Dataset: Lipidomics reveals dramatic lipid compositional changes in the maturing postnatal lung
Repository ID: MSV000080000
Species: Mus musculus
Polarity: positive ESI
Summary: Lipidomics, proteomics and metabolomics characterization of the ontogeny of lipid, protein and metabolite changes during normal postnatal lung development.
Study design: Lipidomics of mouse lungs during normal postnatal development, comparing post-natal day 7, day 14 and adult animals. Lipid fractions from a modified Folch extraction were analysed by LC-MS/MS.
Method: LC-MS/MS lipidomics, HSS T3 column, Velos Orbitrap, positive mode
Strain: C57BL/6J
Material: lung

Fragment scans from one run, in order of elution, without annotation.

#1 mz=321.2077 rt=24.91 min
99.022 (7), 124.026 (5), 127.005 (7), 152.175 (7), 153.113 (7), 161.181 (5), 165.090 (7), 181.096 (4), 187.055 (5), 195.070 (7), 198.116 (6), 207.185 (11), 208.119 (6), 209.090 (10), 211.017 (6), 221.114 (9), 223.117 (12), 224.274 (10), 233.143 (8), 247.244 (19), 249.199 (18), 251.221 (19), 258.220 (6), 261.063 (34), 262.059 (10), 263.124 (11), 264.140 (21), 265.126 (4), 267.118 (7), 276.160 (8), 277.222 (6), 279.091 (12), 280.061 (8), 291.204 (9), 303.180 (100), 304.015 (26)

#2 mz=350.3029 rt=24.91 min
95.085 (5), 121.101 (6), 141.140 (4), 286.311 (5), 323.246 (5), 332.223 (6), 332.254 (5), 339.778 (5), 350.301 (100)

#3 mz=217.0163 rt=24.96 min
110.906 (7), 119.066 (11), 121.136 (7), 133.068 (35), 135.048 (7), 139.102 (12), 147.143 (8), 149.014 (3), 154.987 (24), 156.052 (9), 157.116 (100), 158.021 (55), 159.138 (16), 161.173 (18), 173.029 (53), 174.940 (11), 175.924 (7), 187.143 (8), 188.111 (2), 189.231 (11), 198.127 (10), 199.078 (74), 200.191 (3)

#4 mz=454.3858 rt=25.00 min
144.176 (2), 149.127 (3), 157.035 (4), 163.156 (3), 167.155 (3), 177.193 (3), 195.143 (4), 205.230 (4), 213.120 (4), 219.246 (3), 223.226 (4), 227.088 (7), 237.273 (3), 241.111 (6), 255.134 (11), 269.199 (23), 275.251 (13), 283.195 (14), 284.201 (2), 293.221 (25), 294.084 (4), 295.191 (2), 297.207 (18), 311.203 (24), 313.331 (6), 325.256 (19), 339.241 (12), 353.360 (6), 391.316 (7), 394.333 (4), 395.285 (100), 396.244 (15), 398.249 (4), 409.378 (5), 436.271 (37), 437.373 (11)

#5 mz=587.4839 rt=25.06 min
305.230 (27), 323.241 (100), 341.251 (32)

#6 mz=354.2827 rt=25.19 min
103.055 (100), 175.042 (65), 267.047 (2), 337.227 (32)

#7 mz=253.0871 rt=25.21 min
98.125 (2), 109.132 (3), 138.106 (18), 139.105 (2), 140.940 (2), 153.132 (2), 155.091 (3), 156.049 (2), 178.152 (19), 181.145 (2), 193.086 (5), 194.241 (6), 195.049 (13), 196.106 (64), 197.102 (3), 207.098 (3), 209.176 (4), 210.221 (3), 211.058 (12), 217.165 (4), 221.264 (6), 235.219 (100), 236.188 (33)

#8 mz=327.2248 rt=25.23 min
88.096 (5), 111.030 (2), 135.179 (3), 139.127 (2), 171.159 (3), 174.908 (9), 177.185 (3), 183.122 (3), 187.114 (2), 199.136 (2), 211.206 (2), 215.067 (4), 221.188 (4), 227.263 (4), 235.146 (2), 237.179 (3), 239.217 (4), 249.152 (7), 251.056 (100), 251.869 (3), 253.163 (17), 263.198 (3), 265.282 (3), 267.178 (19), 269.251 (7), 271.238 (3), 273.336 (4), 281.228 (7), 282.116 (3), 283.171 (3), 285.275 (8), 291.106 (11), 295.274 (10), 299.332 (4), 309.201 (44), 310.216 (28)

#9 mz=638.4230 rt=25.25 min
169.048 (3), 239.107 (4), 283.278 (7), 307.308 (11), 325.012 (3), 327.323 (3), 353.360 (3), 355.226 (14), 356.318 (15), 357.242 (57), 373.236 (4), 383.139 (5), 391.281 (4), 395.333 (3), 455.338 (4), 463.429 (4), 483.519 (3), 489.494 (6), 505.396 (3), 513.010 (5), 527.322 (3), 539.536 (3), 542.247 (4), 547.504 (3), 562.459 (3), 579.300 (16), 581.347 (15), 582.230 (17), 583.351 (100), 594.938 (5), 601.002 (3), 603.366 (3), 607.622 (7), 621.499 (57), 622.446 (6), 629.487 (5)

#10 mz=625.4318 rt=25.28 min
195.021 (6), 227.093 (5), 321.198 (5), 343.044 (9), 432.492 (16), 437.376 (100), 484.471 (10), 509.502 (5), 527.462 (5), 547.627 (6), 549.444 (25), 562.368 (4), 565.357 (7), 566.378 (11), 567.330 (65), 567.946 (5), 580.295 (8), 589.384 (7), 606.808 (5), 607.566 (25), 608.377 (20), 616.744 (7)

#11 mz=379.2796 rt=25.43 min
123.040 (4), 181.041 (6), 185.200 (4), 189.019 (8), 209.095 (5), 222.151 (5), 223.107 (5), 227.087 (4), 228.064 (4), 249.980 (5), 259.286 (6), 263.150 (11), 267.153 (8), 269.171 (9), 277.006 (5), 287.206 (36), 288.083 (4), 291.305 (5), 300.286 (6), 305.185 (25), 305.799 (4), 309.264 (4), 319.236 (23), 320.142 (6), 321.215 (22), 322.373 (7), 323.169 (9), 328.655 (4), 334.286 (16), 335.335 (5), 336.917 (7), 343.195 (7), 344.317 (11), 351.368 (6), 361.229 (100), 362.143 (12)

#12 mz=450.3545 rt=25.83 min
123.021 (4), 157.105 (3), 157.991 (2), 166.044 (2), 240.139 (2), 269.116 (2), 285.171 (3), 295.230 (2), 296.286 (2), 321.017 (4), 323.284 (6), 341.252 (6), 348.317 (3), 362.425 (3), 363.160 (2), 364.782 (10), 371.446 (2), 374.231 (2), 376.424 (2), 387.288 (20), 390.107 (8), 391.234 (17), 392.255 (5), 393.301 (4), 404.260 (3), 405.338 (29), 409.097 (3), 414.310 (2), 415.307 (11), 425.287 (2), 432.327 (18), 433.282 (100), 434.334 (5)

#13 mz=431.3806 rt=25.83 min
98.984 (39), 208.952 (6), 210.949 (2), 311.292 (29), 312.296 (100), 361.022 (3)

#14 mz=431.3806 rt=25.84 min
131.080 (3), 163.209 (6), 165.175 (4), 173.157 (18), 181.201 (3), 191.173 (4), 193.099 (3), 198.155 (4), 208.099 (3), 209.046 (10), 211.039 (3), 226.195 (4), 227.209 (4), 228.151 (15), 237.092 (2), 244.148 (71), 272.228 (2), 311.311 (47), 312.286 (100), 313.314 (6), 318.881 (15), 320.876 (29), 321.841 (3), 343.114 (7), 371.341 (4), 386.295 (4), 413.304 (8)

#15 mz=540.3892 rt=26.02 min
184.036 (13), 184.995 (8), 185.962 (3), 507.168 (2), 520.336 (2), 522.382 (100), 523.229 (11)

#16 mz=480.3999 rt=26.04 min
97.101 (3), 104.106 (100), 111.116 (2), 124.999 (6), 144.101 (3), 184.072 (51), 480.404 (88)

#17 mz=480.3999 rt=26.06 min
104.084 (100), 121.091 (3), 147.132 (3), 150.914 (3), 157.106 (6), 163.109 (5), 179.154 (3), 181.096 (4), 184.067 (15), 241.208 (3), 249.193 (3), 251.314 (3), 255.157 (7), 269.219 (3), 281.196 (5), 295.209 (3), 297.194 (7), 301.309 (6), 311.251 (4), 319.321 (4), 323.204 (3), 325.102 (4), 326.289 (4), 328.338 (3), 337.328 (5), 339.250 (7), 372.789 (3), 376.893 (3), 383.206 (3), 395.354 (3), 417.218 (5), 421.335 (8), 435.284 (15), 438.192 (3), 462.356 (28), 463.342 (12)

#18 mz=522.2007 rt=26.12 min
101.092 (4), 104.106 (32), 184.072 (100), 202.895 (4), 304.322 (4), 329.011 (4), 359.025 (9), 462.306 (20), 463.305 (6), 504.343 (8)

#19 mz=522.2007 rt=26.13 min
184.081 (6), 371.066 (3), 445.102 (100), 446.005 (3), 459.313 (3), 462.291 (6), 463.439 (2), 476.990 (4), 504.397 (13)

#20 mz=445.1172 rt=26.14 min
97.111 (3), 149.044 (36), 150.043 (8), 157.004 (3), 167.055 (13), 176.990 (9), 225.042 (5), 226.041 (6), 256.892 (4), 325.985 (7), 328.687 (3), 341.016 (14), 342.015 (33), 343.998 (4), 359.026 (30), 360.026 (100), 380.094 (3), 386.334 (4), 409.701 (4), 428.344 (6), 430.821 (3)

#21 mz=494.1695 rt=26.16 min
113.103 (7), 167.168 (7), 184.044 (39), 195.091 (6), 251.242 (8), 258.251 (8), 276.234 (6), 307.227 (9), 308.693 (6), 331.358 (6), 349.275 (6), 352.790 (13), 355.394 (11), 364.211 (10), 376.379 (8), 377.178 (7), 400.295 (9), 405.480 (7), 406.388 (19), 431.494 (30), 434.391 (39), 435.409 (11), 436.460 (33), 438.202 (6), 440.224 (8), 445.153 (16), 448.359 (6), 449.460 (37), 451.137 (13), 452.543 (19), 460.169 (8), 475.355 (28), 476.434 (100), 477.490 (20), 478.385 (12), 492.263 (7)

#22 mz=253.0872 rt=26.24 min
98.132 (3), 138.112 (35), 139.136 (2), 140.022 (3), 141.183 (3), 154.147 (3), 168.899 (3), 170.198 (3), 175.180 (3), 178.179 (28), 182.141 (3), 193.064 (15), 194.153 (8), 195.111 (18), 196.162 (89), 207.219 (4), 210.895 (32), 217.230 (5), 235.178 (100), 236.158 (55)

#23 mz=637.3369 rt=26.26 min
165.030 (15), 184.072 (3), 229.097 (2), 239.082 (3), 241.061 (7), 297.123 (14), 337.021 (2), 353.185 (100), 393.084 (4), 525.155 (6), 525.219 (24), 581.201 (10), 581.282 (82), 637.338 (79)

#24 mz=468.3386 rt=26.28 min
294.314 (57), 295.317 (37), 296.321 (100), 312.324 (19), 313.328 (13), 314.331 (44), 347.223 (8), 393.294 (3), 394.295 (14), 450.322 (29), 468.332 (24)

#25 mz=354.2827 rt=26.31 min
103.048 (100), 174.179 (2), 175.050 (66), 266.912 (5), 295.182 (3), 336.243 (10), 337.167 (33)

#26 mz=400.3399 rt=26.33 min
85.062 (10), 128.978 (2), 147.177 (3), 151.141 (2), 199.103 (8), 200.081 (10), 206.216 (2), 239.215 (7), 255.219 (6), 256.187 (7), 257.085 (2), 269.148 (3), 273.274 (4), 274.231 (3), 277.220 (3), 283.214 (5), 297.266 (3), 299.113 (31), 300.083 (76), 301.031 (7), 308.249 (3), 311.342 (11), 312.186 (7), 328.326 (2), 337.302 (6), 338.289 (2), 340.208 (8), 341.280 (100), 342.265 (25), 355.230 (9), 356.263 (4), 358.261 (4), 364.438 (3), 365.325 (30), 382.215 (43), 383.252 (73)

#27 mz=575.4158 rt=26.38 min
263.196 (2), 387.230 (89), 387.915 (2), 490.233 (2), 493.155 (2), 499.421 (23), 515.492 (5), 517.277 (100), 518.213 (2), 557.380 (8), 558.215 (3)

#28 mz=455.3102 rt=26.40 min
150.092 (8), 157.115 (17), 213.001 (7), 242.236 (9), 251.284 (7), 252.196 (12), 283.178 (12), 287.118 (6), 291.150 (8), 293.281 (9), 294.294 (11), 297.145 (7), 298.141 (8), 307.333 (6), 323.168 (5), 325.156 (12), 343.217 (14), 365.227 (7), 367.151 (10), 377.196 (7), 381.272 (24), 382.354 (6), 387.365 (8), 392.372 (8), 395.289 (52), 396.367 (20), 397.330 (15), 398.154 (8), 399.370 (13), 410.436 (8), 411.916 (9), 425.886 (12), 437.310 (100), 438.365 (35), 441.262 (6), 447.049 (23)

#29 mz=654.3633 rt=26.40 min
109.985 (3), 184.072 (100), 185.076 (11), 420.677 (3), 520.029 (4)

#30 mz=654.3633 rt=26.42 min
184.083 (16), 185.054 (5), 195.036 (2), 311.247 (3), 318.049 (3), 323.931 (3), 364.264 (4), 366.259 (3), 367.332 (3), 432.375 (3), 460.482 (3), 474.485 (3), 476.512 (3), 491.764 (4), 500.767 (4), 511.476 (3), 513.561 (4), 536.607 (2), 549.277 (3), 554.448 (2), 573.578 (3), 578.152 (3), 591.533 (5), 593.563 (5), 594.397 (3), 596.397 (3), 598.550 (4), 609.362 (3), 611.423 (8), 612.493 (3), 618.729 (3), 623.915 (11), 636.331 (42), 637.317 (100), 638.370 (9), 645.758 (4)

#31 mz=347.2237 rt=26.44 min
95.090 (8), 117.115 (8), 124.064 (7), 133.015 (17), 138.064 (14), 147.185 (11), 173.200 (8), 178.219 (14), 193.220 (12), 210.180 (8), 226.186 (10), 230.186 (11), 235.277 (57), 242.122 (8), 247.119 (8), 249.298 (12), 250.308 (7), 255.025 (7), 258.113 (7), 259.303 (7), 270.203 (9), 287.185 (22), 289.154 (22), 290.234 (69), 294.865 (9), 303.128 (7), 305.058 (19), 306.009 (14), 311.109 (8), 312.262 (11), 314.859 (39), 318.272 (9), 319.321 (11), 320.302 (7), 329.246 (100), 330.172 (63)

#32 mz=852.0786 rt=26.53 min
184.113 (11), 345.124 (3), 496.539 (4), 566.346 (3), 567.281 (5), 577.531 (4), 578.597 (3), 637.446 (4), 641.708 (5), 649.570 (4), 653.970 (6), 666.587 (7), 667.598 (36), 668.447 (4), 697.804 (5), 722.633 (4), 733.754 (4), 763.557 (3), 765.516 (5), 767.607 (10), 769.447 (3), 785.560 (4), 788.648 (4), 791.587 (11), 792.703 (29), 793.643 (22), 794.488 (4), 809.327 (4), 816.442 (7), 817.108 (6), 818.863 (4), 830.204 (5), 833.728 (18), 834.915 (100), 835.744 (5), 842.460 (4)

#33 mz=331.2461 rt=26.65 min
76.098 (2), 127.092 (3), 134.961 (3), 140.033 (4), 157.086 (2), 159.037 (3), 167.146 (3), 175.038 (5), 177.074 (10), 188.118 (3), 189.172 (3), 203.244 (9), 204.022 (3), 219.034 (2), 229.273 (2), 248.849 (2), 251.960 (4), 252.962 (38), 255.005 (22), 255.748 (4), 257.274 (2), 271.185 (29), 272.265 (4), 273.260 (5), 274.240 (3), 277.191 (4), 283.286 (12), 289.363 (4), 295.348 (9), 303.337 (8), 313.311 (100), 314.221 (28), 322.284 (5)

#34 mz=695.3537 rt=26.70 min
184.077 (100), 185.227 (15), 257.207 (9), 283.098 (9), 365.133 (9), 387.230 (30), 439.354 (10), 457.273 (10), 481.469 (9), 493.439 (12), 515.442 (22), 533.419 (9), 552.474 (23), 553.313 (24), 554.518 (94), 555.603 (9), 559.346 (12), 561.471 (14), 571.458 (64), 583.381 (12), 596.935 (16), 597.574 (98), 603.963 (10), 621.476 (10), 635.551 (47), 636.335 (17), 637.509 (54), 645.415 (9), 649.488 (9), 651.596 (15), 652.309 (22), 659.112 (12), 661.377 (9), 677.461 (73), 678.470 (21), 684.563 (16)

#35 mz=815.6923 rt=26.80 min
184.017 (100), 185.006 (4), 185.944 (2), 532.545 (2), 560.356 (3), 628.613 (4), 629.626 (7), 630.542 (80), 631.412 (4), 674.462 (3), 675.456 (2), 730.346 (3), 738.558 (4), 741.536 (3), 755.600 (7), 756.611 (10), 757.594 (9), 764.612 (2), 771.874 (5), 772.890 (4), 773.725 (3), 785.048 (3), 797.680 (38), 798.474 (5)

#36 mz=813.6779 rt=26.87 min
184.030 (95), 184.838 (6), 207.919 (6), 450.371 (2), 530.428 (3), 606.355 (4), 627.817 (14), 628.543 (100), 629.578 (8), 630.713 (2), 672.595 (4), 673.549 (4), 715.679 (4), 726.481 (6), 727.545 (2), 728.424 (5), 729.881 (4), 753.822 (4), 754.560 (6), 755.516 (7), 756.454 (4), 769.536 (5), 777.549 (3), 778.626 (3), 782.815 (2), 795.698 (40), 796.632 (11)

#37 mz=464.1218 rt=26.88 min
97.100 (35), 104.109 (31), 109.904 (41), 110.138 (37), 125.000 (68), 126.020 (43), 132.104 (36), 142.024 (55), 171.138 (100), 180.789 (36), 184.071 (77), 268.336 (41), 292.298 (73), 316.215 (38), 332.247 (32), 439.659 (37)

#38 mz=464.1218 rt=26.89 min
171.132 (3), 185.029 (2), 193.115 (2), 195.205 (5), 196.221 (3), 224.260 (2), 310.343 (3), 334.335 (7), 347.347 (3), 352.296 (2), 380.162 (3), 382.247 (2), 385.312 (4), 386.696 (4), 387.347 (3), 390.054 (2), 397.219 (2), 400.351 (2), 401.359 (3), 404.318 (4), 405.265 (6), 406.271 (6), 408.377 (4), 412.104 (2), 419.300 (16), 420.067 (2), 421.288 (13), 422.305 (5), 434.498 (10), 445.457 (16), 446.421 (100), 447.195 (89), 448.297 (4)

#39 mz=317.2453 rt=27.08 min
109.079 (2), 135.072 (6), 147.167 (2), 149.074 (6), 161.134 (8), 163.078 (3), 167.117 (2), 175.135 (7), 181.093 (3), 187.077 (5), 189.096 (7), 193.169 (2), 195.073 (5), 197.184 (2), 199.203 (2), 201.168 (10), 203.240 (7), 207.174 (5), 209.188 (4), 215.105 (4), 221.111 (7), 223.202 (3), 229.120 (2), 233.222 (3), 235.131 (8), 243.197 (9), 247.226 (6), 257.185 (18), 261.247 (5), 267.201 (39), 275.122 (5), 285.191 (100), 299.229 (4)

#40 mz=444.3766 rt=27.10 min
153.154 (4), 205.152 (3), 246.240 (2), 285.163 (3), 287.037 (5), 290.722 (3), 309.170 (4), 310.264 (4), 311.301 (100), 312.294 (5), 313.087 (6), 325.252 (3), 337.342 (8), 339.321 (4), 341.137 (7), 343.228 (3), 346.359 (3), 363.196 (5), 367.311 (4), 370.095 (4), 381.345 (11), 384.296 (8), 385.754 (17), 386.475 (4), 387.197 (4), 390.386 (2), 399.319 (8), 400.358 (3), 400.995 (2), 408.395 (4), 409.238 (4), 412.351 (4), 422.059 (4), 426.398 (54), 427.257 (34), 429.125 (26)
